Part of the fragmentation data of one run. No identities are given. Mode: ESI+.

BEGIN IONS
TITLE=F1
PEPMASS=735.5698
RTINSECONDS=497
379.2787 100
184.0742 30
380.2823 28
381.2865 4
185.0784 3
END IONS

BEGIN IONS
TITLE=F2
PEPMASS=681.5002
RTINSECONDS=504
325.2082 100
184.0741 27
326.2160 14
325.1632 10
325.1222 7
375.2360 7
679.3819 7
197.0744 6
379.2855 6
131.1202 6
349.2075 6
337.2699 6
129.0968 6
132.1008 6
362.2389 5
126.0266 5
141.0951 5
579.4323 5
291.1527 5
444.1826 5
341.1187 5
277.1528 5
217.0966 5
111.0482 5
335.1224 5
352.2391 5
321.2425 5
175.0324 5
421.2687 4
END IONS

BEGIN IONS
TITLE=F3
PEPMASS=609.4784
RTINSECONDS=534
327.2244 100
328.2274 28
327.1884 11
184.0710 8
181.0781 7
101.0638 7
309.2809 6
283.2595 6
195.0978 6
287.0748 6
200.9644 6
191.1288 5
509.2977 5
393.1550 5
233.0762 5
297.2463 5
339.1925 5
239.0880 5
END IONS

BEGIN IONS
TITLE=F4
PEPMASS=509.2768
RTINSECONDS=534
509.2770 100
454.2148 14
256.2591 13
453.2161 11
109.1030 8
228.2426 8
83.0899 8
279.1515 7
283.2631 7
164.0860 6
111.0854 6
352.3548 6
132.0937 6
137.0623 6
182.0790 5
194.9142 5
331.1915 5
441.2472 5
END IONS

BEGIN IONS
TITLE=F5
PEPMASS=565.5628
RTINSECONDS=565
282.2773 100
310.3065 39
283.2826 26
509.2658 10
123.0834 9
299.3024 9
179.1780 7
271.2296 7
402.1554 6
281.2908 6
312.3297 6
284.3048 6
227.1989 6
327.3404 6
293.1696 6
155.0683 6
205.0844 6
350.1580 5
END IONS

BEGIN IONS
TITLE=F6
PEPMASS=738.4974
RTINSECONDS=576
184.0745 100
601.5134 60
599.4978 22
313.2722 13
120.9699 13
600.5106 12
171.1188 12
179.0701 11
203.1711 11
695.4525 11
253.1081 10
186.0836 9
314.2765 9
164.0133 9
351.1786 8
406.9646 8
237.1058 8
295.2069 8
133.1032 8
598.4924 8
183.0684 8
123.1204 8
235.0644 7
353.1474 7
362.1858 7
439.2654 7
185.0760 7
313.1800 7
310.1997 6
145.1239 6
263.1887 6
399.2654 6
128.9541 6
306.2767 6
680.5177 6
147.1134 6
END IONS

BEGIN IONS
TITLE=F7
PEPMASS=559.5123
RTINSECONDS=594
559.5128 100
135.0028 13
101.0743 11
237.1100 10
318.0227 9
557.4335 9
163.0045 8
201.1635 7
121.0672 7
216.9168 7
288.9991 7
167.0640 6
122.0657 6
132.9894 6
269.0732 6
219.1397 6
501.4006 6
151.1071 6
399.3109 6
130.0814 6
261.1395 6
111.0817 6
152.0788 6
318.8641 6
END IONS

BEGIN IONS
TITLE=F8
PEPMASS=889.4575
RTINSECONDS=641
226.9533 100
294.9429 15
158.9635 12
175.1295 6
252.9712 6
381.1856 6
153.0958 6
478.8235 6
412.9893 5
505.2311 5
252.0957 5
469.1958 5
551.2593 5
90.9883 5
421.2364 5
493.9619 5
END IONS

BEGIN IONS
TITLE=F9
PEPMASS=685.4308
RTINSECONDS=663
685.4333 100
617.5020 24
618.5142 13
237.1144 9
139.0747 8
353.1856 7
279.0787 7
121.0695 6
165.0737 6
325.2859 6
393.1937 6
541.4676 6
140.0659 5
383.2453 5
195.1048 5
158.9634 5
215.1332 5
231.1768 5
146.1175 5
439.2182 5
226.0795 5
203.0666 5
489.1780 5
221.0865 5
485.4040 5
END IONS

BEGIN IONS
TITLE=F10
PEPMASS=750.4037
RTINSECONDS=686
709.3807 100
711.3833 59
710.3843 29
617.5347 12
712.3721 9
409.2251 8
709.2898 7
226.9584 6
95.0912 6
295.1509 6
122.0594 5
713.3876 5
135.0078 5
321.2375 5
383.2147 5
265.1488 5
381.1774 5
311.1948 5
712.4277 4
508.3382 4
344.0315 4
200.9588 4
270.9756 4
315.0424 4
619.5184 4
151.0729 4
265.1810 4
337.2020 4
291.1255 4
134.0929 4
216.9257 4
343.2387 4
368.0902 4
179.1129 4
351.1889 4
505.2018 4
END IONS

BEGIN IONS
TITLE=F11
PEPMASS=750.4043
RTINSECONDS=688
709.3780 100
711.3799 67
710.3798 57
712.3813 20
135.0076 10
713.3855 7
270.9720 5
293.1300 5
335.1866 5
385.1762 5
165.0868 5
259.1298 4
158.9671 4
249.1468 4
501.3877 4
394.1773 4
617.5010 4
710.2957 4
621.3599 4
375.1706 4
267.1102 4
617.5377 4
709.2390 4
491.3860 4
195.1024 4
363.2244 3
90.9813 3
285.1573 3
325.1505 3
END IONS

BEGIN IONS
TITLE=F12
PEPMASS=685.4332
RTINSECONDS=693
685.4340 100
135.0053 14
235.1404 14
226.9571 12
617.5113 11
277.1532 10
197.0756 9
425.2191 8
225.0724 7
283.1467 7
243.0146 7
343.1649 7
339.1463 7
267.0464 6
483.2527 6
279.1974 6
329.2157 6
349.1945 6
123.0412 6
193.0839 6
225.0928 6
411.1698 5
171.0551 5
291.1319 5
346.2334 5
255.0211 5
END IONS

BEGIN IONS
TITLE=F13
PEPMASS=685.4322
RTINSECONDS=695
685.4359 100
617.5046 23
135.0066 12
323.1515 10
176.0559 8
627.5526 7
263.1679 7
311.1429 6
311.1944 6
381.1408 6
174.9953 6
270.9748 5
370.1902 5
325.1591 5
352.9277 5
180.0771 5
245.0358 5
683.4509 5
319.1550 5
237.1084 5
151.0338 5
303.1086 5
326.1656 5
243.0971 5
614.4589 5
175.0322 4
END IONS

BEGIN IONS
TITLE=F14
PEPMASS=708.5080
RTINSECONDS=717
607.3939 100
551.3301 97
552.3320 43
663.4609 38
495.2668 35
608.3882 22
664.4543 17
496.2782 14
663.4092 12
439.1984 11
184.0771 10
609.4227 9
639.4855 7
665.4659 7
123.0490 6
380.1940 6
403.1876 5
335.1469 5
203.0568 5
287.0889 5
550.3685 5
161.1427 5
238.1152 5
553.3499 5
271.0768 4
518.2827 4
421.2457 4
441.1028 4
219.0467 4
387.2538 4
586.4718 4
281.1339 4
231.1369 4
END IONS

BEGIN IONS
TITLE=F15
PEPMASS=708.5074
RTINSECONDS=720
607.3945 100
663.4570 89
551.3292 86
495.2675 63
608.3943 42
552.3343 36
664.4599 33
496.2710 17
553.3362 10
665.4581 9
439.2043 7
135.0044 4
497.2788 4
609.3960 4
610.4081 4
708.4998 4
184.0752 3
END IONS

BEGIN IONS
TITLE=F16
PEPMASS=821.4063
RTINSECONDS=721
685.4396 100
686.4471 34
687.4412 15
159.0999 7
208.1368 7
685.3530 7
251.0907 6
216.9208 6
295.0636 6
231.1529 6
215.9961 6
116.0804 5
261.2097 5
299.0489 5
167.1060 5
195.1048 5
638.4156 5
END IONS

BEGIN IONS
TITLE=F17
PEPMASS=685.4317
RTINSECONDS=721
685.4381 100
END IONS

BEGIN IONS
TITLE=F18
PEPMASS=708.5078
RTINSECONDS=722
551.3316 100
607.3895 97
495.2660 78
663.4543 67
552.3315 43
608.3967 38
664.4598 28
496.2708 17
665.4625 13
439.2039 12
609.4005 8
553.3343 5
497.2721 5
554.3333 3
439.1489 3
184.0727 3
END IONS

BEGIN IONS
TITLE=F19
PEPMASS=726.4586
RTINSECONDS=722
685.4376 100
686.4414 43
687.4430 12
END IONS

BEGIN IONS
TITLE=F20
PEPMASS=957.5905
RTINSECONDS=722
226.9527 100
295.1513 84
294.9373 25
293.1354 24
685.4390 21
293.1721 20
295.1193 19
158.9697 15
270.9832 11
294.1447 11
297.1670 10
296.1523 10
123.0440 9
227.9558 8
686.4377 8
195.0957 7
293.2035 7
292.1254 6
228.9612 6
291.1602 6
189.0914 6
350.2264 6
233.1138 5
390.3584 5
321.1111 5
338.9567 5
372.0759 5
90.9839 5
205.0417 5
180.0707 4
652.9615 4
END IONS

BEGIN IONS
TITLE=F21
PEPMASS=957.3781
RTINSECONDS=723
226.9522 100
295.1530 98
293.1404 29
296.1550 21
293.1795 19
158.9615 17
685.4406 17
294.9421 12
297.1341 9
294.1365 8
291.1211 8
233.1190 7
545.1288 7
296.1163 7
226.9040 7
293.1035 7
155.1131 7
703.3961 7
280.9993 7
259.1705 7
209.0809 6
197.0779 6
219.0939 6
793.7495 6
230.9813 6
453.2008 6
162.9982 5
END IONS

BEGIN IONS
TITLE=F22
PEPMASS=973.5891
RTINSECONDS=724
311.1483 100
309.1698 20
309.1345 19
313.1626 15
307.1433 14
312.1442 14
237.1117 13
193.0867 11
308.1595 10
804.5553 9
905.7755 8
293.1308 8
315.1867 7
243.0312 7
241.0498 7
312.0347 7
731.5966 7
599.1987 7
175.0311 7
194.1183 7
223.0953 7
561.0815 7
902.7633 7
137.0435 6
433.1900 6
283.1504 6
137.0665 6
164.0812 6
228.0498 6
349.1481 6
612.2983 6
170.9643 6
312.0786 6
901.7059 6
176.0618 6
END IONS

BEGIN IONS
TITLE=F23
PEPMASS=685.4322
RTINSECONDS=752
685.4331 100
317.2013 7
253.1428 5
615.4944 5
179.0678 4
383.2042 4
411.2003 3
176.0682 3
186.0466 3
365.1776 3
335.1857 3
244.0313 3
190.0221 3
318.2052 3
231.0534 3
295.1522 3
226.9557 3
275.0034 3
283.1126 3
239.0864 3
305.1326 3
367.1536 3
132.9931 3
238.1203 2
384.1818 2
415.0807 2
683.6220 2
321.1674 2
211.1318 2
239.0260 2
151.0741 2
317.2307 2
223.0889 2
END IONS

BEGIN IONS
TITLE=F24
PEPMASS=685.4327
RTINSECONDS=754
685.4375 100
317.2106 12
615.5187 7
318.2124 6
197.0806 5
123.0404 4
481.2473 4
181.0862 4
115.9684 4
237.1143 4
297.1665 4
235.1358 4
295.1491 4
162.0522 4
177.0155 4
177.0817 3
315.1855 3
219.2089 3
251.1214 3
159.0452 3
617.5571 3
209.0743 3
325.2831 3
365.1876 3
311.1858 3
389.2158 3
END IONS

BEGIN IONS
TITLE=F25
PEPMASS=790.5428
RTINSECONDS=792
184.0738 100
651.5364 18
164.0087 13
185.0771 12
652.5363 10
605.5496 7
606.5592 7
666.4892 6
650.5222 6
649.5136 5
647.5015 5
790.5395 5
86.1034 4
186.0789 4
120.9651 4
725.5721 4
341.3081 4
603.5281 4
542.4818 3
203.1840 3
788.5291 3
END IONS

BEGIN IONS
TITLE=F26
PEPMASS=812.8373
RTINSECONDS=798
184.0750 100
336.9240 38
226.9536 35
200.9516 31
146.9818 21
472.9090 20
404.9093 17
158.9642 12
185.0788 8
362.9247 6
650.8627 6
540.9003 6
207.9917 6
430.9130 6
310.9296 5
514.9043 5
582.8680 5
805.6760 5
211.0892 4
295.1411 4
746.4816 4
608.8815 4
446.9754 4
305.8965 4
750.5833 4
214.9908 4
446.9204 4
90.9795 3
552.5460 3
END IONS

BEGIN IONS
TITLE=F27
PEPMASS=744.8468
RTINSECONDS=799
200.9529 100
336.9277 48
226.9494 27
404.9196 21
158.9646 17
184.0770 9
280.8914 8
362.9247 7
146.9817 6
472.8987 6
270.9900 5
582.8792 5
718.8465 5
236.9040 4
378.9142 4
90.9835 4
181.0968 4
474.9275 4
543.8278 4
265.1188 4
164.0118 4
441.2205 4
568.8524 4
583.8549 3
END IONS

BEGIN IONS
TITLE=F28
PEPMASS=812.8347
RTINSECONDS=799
184.0747 100
226.9532 45
200.9537 41
336.9255 34
404.9117 23
158.9648 12
185.0848 11
362.9155 11
472.8818 11
146.9808 10
608.8732 9
304.9107 8
208.0014 7
540.8627 7
672.5428 7
589.7542 7
270.9801 7
625.4754 6
625.4139 6
185.9104 5
END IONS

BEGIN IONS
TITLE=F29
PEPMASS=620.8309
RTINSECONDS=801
280.8900 100
282.8919 92
200.9536 62
539.9949 62
477.9939 36
406.8631 35
278.8953 28
336.9279 25
236.9074 25
443.3380 23
283.8886 22
298.9006 22
282.9759 21
238.8478 20
544.7582 20
191.9967 20
521.7151 20
90.9831 19
158.9644 19
106.9485 19
349.9761 19
END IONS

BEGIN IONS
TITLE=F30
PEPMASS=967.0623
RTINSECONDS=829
922.0165 100
923.0319 21
922.9832 14
107.9707 11
921.9223 8
728.2957 8
840.6359 8
736.9187 7
924.0223 7
610.8447 6
640.9109 5
END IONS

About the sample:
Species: Mus musculus
Instrument: maXis 4G
This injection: treatment: taurocholic acid gavage; extract: methanol-water (7:3); material: liver
Title: Bile acids gavage experiment
